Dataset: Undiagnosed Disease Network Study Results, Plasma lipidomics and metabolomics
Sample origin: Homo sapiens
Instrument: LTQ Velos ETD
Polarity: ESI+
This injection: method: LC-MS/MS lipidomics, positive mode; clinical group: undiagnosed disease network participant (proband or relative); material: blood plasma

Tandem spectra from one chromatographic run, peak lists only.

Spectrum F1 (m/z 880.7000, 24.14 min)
#peak_mz, height
822.659, 0.04
821.638, 0.22
820.597, 0.12
819.809, 0.02
697.662, 0.04
594.376, 0.03
593.523, 0.03
186.016, 0.07
184.968, 0.23
183.964, 1.00

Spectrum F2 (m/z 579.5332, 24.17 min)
#peak_mz, height
579.538, 1.00
267.235, 0.25
249.175, 0.05
239.200, 0.31
221.194, 0.03
179.100, 0.02
165.162, 0.04
151.128, 0.04
137.096, 0.06
123.096, 0.05

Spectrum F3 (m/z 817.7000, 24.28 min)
#peak_mz, height
799.786, 0.27
799.144, 0.02
186.056, 0.10
185.061, 0.29
184.075, 1.00

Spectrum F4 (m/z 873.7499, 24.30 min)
#peak_mz, height
856.915, 0.17
855.925, 0.24
837.819, 0.16
815.811, 1.00
814.827, 0.21
789.069, 0.14
690.651, 0.15
576.853, 0.13
269.295, 0.17
268.244, 0.59

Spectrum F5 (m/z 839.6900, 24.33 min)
#peak_mz, height
839.689, 0.24
780.615, 1.00
779.612, 0.29
656.623, 0.76
655.619, 0.32
654.617, 0.08
146.982, 0.07

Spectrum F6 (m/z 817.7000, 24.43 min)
#peak_mz, height
799.794, 0.29
186.065, 0.09
185.081, 0.27
184.064, 1.00

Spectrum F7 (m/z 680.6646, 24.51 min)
#peak_mz, height
663.461, 0.05
662.634, 0.62
644.898, 0.07
624.503, 0.05
623.507, 0.05
622.653, 1.00
621.588, 0.06
604.578, 0.44
422.456, 0.06
282.336, 0.04

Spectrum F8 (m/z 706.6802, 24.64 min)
#peak_mz, height
689.609, 0.23
688.595, 0.21
648.571, 1.00
630.680, 0.41
581.487, 0.10
580.401, 0.97
579.325, 0.18
454.289, 0.15
436.394, 0.22
184.124, 0.10

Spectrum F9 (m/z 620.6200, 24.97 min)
#peak_mz, height
602.621, 0.15
283.282, 0.25
282.279, 0.22
266.280, 0.17
265.272, 1.00
264.268, 0.84
253.272, 0.12
252.270, 0.10
251.256, 0.17
250.253, 0.17

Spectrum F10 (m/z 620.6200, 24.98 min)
#peak_mz, height
620.619, 0.28
602.592, 1.00
601.614, 0.82
590.606, 0.12
589.609, 0.11
266.216, 0.19
265.213, 0.56
264.233, 0.52
251.204, 0.10
250.199, 0.10

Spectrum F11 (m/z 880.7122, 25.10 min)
#peak_mz, height
862.857, 0.04
821.652, 1.00
820.671, 0.95
819.795, 0.07
718.837, 0.12
700.712, 0.09
697.717, 0.05
597.597, 0.04
466.432, 0.04
184.053, 0.80

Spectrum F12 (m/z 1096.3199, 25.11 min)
#peak_mz, height
1078.763, 0.26
1037.888, 0.44
1036.833, 0.36
1011.690, 0.19
815.811, 0.17
814.694, 1.00
813.741, 0.30
787.628, 0.19
786.744, 0.36
785.567, 0.26

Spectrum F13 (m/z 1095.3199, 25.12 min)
#peak_mz, height
1036.864, 0.11
1035.873, 0.16
814.713, 0.37
813.617, 1.00
787.672, 0.13
786.575, 0.22
785.617, 0.59
750.681, 0.13
430.233, 0.22
402.298, 0.20

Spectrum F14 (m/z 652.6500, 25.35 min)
#peak_mz, height
634.650, 1.00
616.640, 0.06
368.385, 0.06
354.372, 0.08
298.310, 0.24
284.295, 0.09
282.316, 0.11
280.300, 0.14
268.299, 0.08
265.270, 0.05

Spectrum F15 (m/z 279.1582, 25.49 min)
#peak_mz, height
149.023, 1.00

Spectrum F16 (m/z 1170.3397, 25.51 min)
#peak_mz, height
1153.911, 1.00
1112.180, 0.55
1110.928, 0.93
1085.860, 0.51
1054.672, 0.51
919.770, 0.43
836.591, 0.47
835.763, 0.86
777.612, 0.45
764.528, 0.50

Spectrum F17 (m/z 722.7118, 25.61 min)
#peak_mz, height
705.583, 0.58
704.599, 0.73
664.571, 1.00
663.540, 0.13
646.601, 0.44
637.243, 0.13
599.611, 0.35
598.502, 0.58
577.494, 0.15
479.352, 0.12

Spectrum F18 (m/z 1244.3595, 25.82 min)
#peak_mz, height
1227.702, 0.29
1227.017, 1.00
1225.919, 0.21
1207.804, 0.44
1203.985, 0.28
1184.906, 0.32
1169.640, 0.35
1113.041, 0.24
1074.326, 0.52
532.597, 0.27

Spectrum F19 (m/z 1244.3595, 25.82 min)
#peak_mz, height
1226.923, 0.73
1225.905, 1.00
1201.795, 0.38
1200.789, 0.27
1184.104, 0.49
1161.742, 0.19
1159.160, 0.39
1128.819, 0.15
1099.473, 0.16
989.972, 0.15

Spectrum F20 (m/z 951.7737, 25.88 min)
#peak_mz, height
951.779, 0.28
919.770, 0.04
893.722, 0.12
498.433, 0.04
265.271, 0.04
185.077, 0.05
184.073, 1.00
128.953, 0.06
125.000, 0.06
102.912, 0.03

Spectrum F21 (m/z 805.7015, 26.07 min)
#peak_mz, height
787.588, 1.00
599.502, 0.40
577.518, 0.28
549.388, 0.22
527.408, 0.22
523.379, 0.11
501.389, 0.19
229.121, 0.11
184.073, 0.12
161.133, 0.26

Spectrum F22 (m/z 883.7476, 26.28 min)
#peak_mz, height
837.719, 0.36
808.928, 0.26
791.997, 0.26
718.561, 0.39
697.665, 0.32
618.510, 0.30
473.310, 0.34
463.145, 0.30
282.788, 0.32
184.073, 1.00

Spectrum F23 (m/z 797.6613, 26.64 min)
#peak_mz, height
797.653, 1.00
597.470, 0.29
575.461, 0.03
569.424, 0.11
543.399, 0.08
541.413, 0.28
519.430, 0.03
517.378, 0.24
515.393, 0.07
495.410, 0.03

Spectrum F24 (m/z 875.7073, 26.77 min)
#peak_mz, height
875.704, 1.00
622.478, 0.03
621.491, 0.31
599.519, 0.03
597.493, 0.03
596.452, 0.05
595.475, 0.46
593.483, 0.03
573.493, 0.04

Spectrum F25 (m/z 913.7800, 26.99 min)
#peak_mz, height
896.695, 1.00
895.715, 0.39
646.501, 0.21
645.420, 0.97
643.514, 0.56
633.554, 0.73
631.436, 0.26
611.549, 0.54
610.545, 0.31
609.533, 0.93

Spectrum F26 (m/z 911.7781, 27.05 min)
#peak_mz, height
862.247, 0.77
709.558, 1.00
614.542, 0.95
357.331, 0.88
326.803, 0.68

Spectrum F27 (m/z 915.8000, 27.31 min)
#peak_mz, height
898.813, 0.35
898.004, 0.66
648.695, 0.31
647.648, 0.41
634.618, 0.24
633.530, 0.51
612.638, 0.26
611.600, 1.00
585.538, 0.50
576.557, 0.25

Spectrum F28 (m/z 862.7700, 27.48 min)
#peak_mz, height
845.689, 1.00
603.499, 0.45
602.512, 0.33
589.487, 0.49
588.490, 0.41
577.477, 0.30
565.497, 0.57
564.488, 0.55
563.471, 0.50
562.500, 0.32

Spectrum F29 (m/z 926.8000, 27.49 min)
#peak_mz, height
909.751, 1.00
908.766, 0.28
653.531, 0.17
652.550, 0.17
629.507, 0.08
628.520, 0.09
627.551, 0.11
626.518, 0.08
577.498, 0.13
576.475, 0.16

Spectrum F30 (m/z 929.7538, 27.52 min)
#peak_mz, height
929.746, 1.00
674.515, 0.05
673.525, 0.21
649.483, 0.06
648.492, 0.05
647.485, 0.24
625.504, 0.09
623.475, 0.03
599.512, 0.07
597.460, 0.07
